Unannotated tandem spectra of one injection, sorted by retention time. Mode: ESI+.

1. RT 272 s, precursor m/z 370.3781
mz,intensity
59.0628,889
312.3237,82
324.3275,74
325.2845,48
325.3297,939
335.3296,30
353.2513,50
353.3415,124
370.3821,999

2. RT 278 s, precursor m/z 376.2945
mz,intensity
130.0853,11
182.1918,198
182.2030,26
196.9152,54
256.9636,139
274.9324,32
341.1660,18
341.3059,186
374.2639,84
376.2950,999

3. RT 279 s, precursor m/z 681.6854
mz,intensity
59.0637,50
344.3470,999
621.3097,452
621.3417,54
664.4494,215
681.6834,114

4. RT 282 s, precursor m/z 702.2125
mz,intensity
207.0322,71
223.0648,91
266.9999,107
281.0525,170
297.0853,79
341.0191,221
355.0711,575
359.0181,65
371.1015,508
429.0897,387
445.1215,422
644.3032,100
667.1716,203
702.2180,999

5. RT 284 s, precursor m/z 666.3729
mz,intensity
335.1781,30
509.1838,123
565.2501,68
621.3057,847
666.3652,999

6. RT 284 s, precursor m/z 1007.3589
mz,intensity
479.0807,41
895.2272,426
951.2914,239
1007.3543,999

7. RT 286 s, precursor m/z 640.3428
mz,intensity
454.1260,39
455.1287,50
510.1889,125
511.1918,230
566.2503,56
567.2544,206
622.3134,50
623.3159,999
640.3436,149

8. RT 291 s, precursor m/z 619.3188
mz,intensity
478.4529,890
509.1973,919
602.3845,999

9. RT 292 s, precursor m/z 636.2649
mz,intensity
337.1586,165
451.1054,44
509.1750,58
565.2488,49
589.2850,37
619.2881,999
621.3082,318

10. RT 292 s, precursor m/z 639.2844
mz,intensity
223.0519,55
272.2090,46
279.1146,60
280.1179,48
335.1777,66
336.1811,78
453.1229,72
454.1264,104
509.1853,185
510.1882,323
565.2482,80
566.2510,359
621.3106,83
622.3118,999

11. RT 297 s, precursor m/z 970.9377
mz,intensity
350.3257,37
509.1906,94
565.2508,145
621.3096,999
638.3379,261
683.2307,240
776.5785,35
970.9467,123

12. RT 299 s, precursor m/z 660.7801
mz,intensity
184.0730,187
453.1205,160
509.1783,354
565.2505,179
600.4099,154
600.4399,553
621.3095,734
625.4349,125
625.5151,188
627.1903,126
643.4659,159
652.2745,624
652.7799,256
660.7843,999

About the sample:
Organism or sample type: Homo sapiens
Study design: Serum from breast cancer patients was profiled by untargeted metabolomics and lipidomics before and after 3 months of aromatase inhibitor therapy. Half of the patients stopped treatment within 6 months because of arthralgia; the other half stayed on therapy for at least 24 months without significant arthralgia. The aim is to find the effects of therapy and profile changes linked to symptoms.
Material: serum
Treatment: before aromatase inhibitor therapy
Clinical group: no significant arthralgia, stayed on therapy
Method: positive mode
Time: baseline
Title: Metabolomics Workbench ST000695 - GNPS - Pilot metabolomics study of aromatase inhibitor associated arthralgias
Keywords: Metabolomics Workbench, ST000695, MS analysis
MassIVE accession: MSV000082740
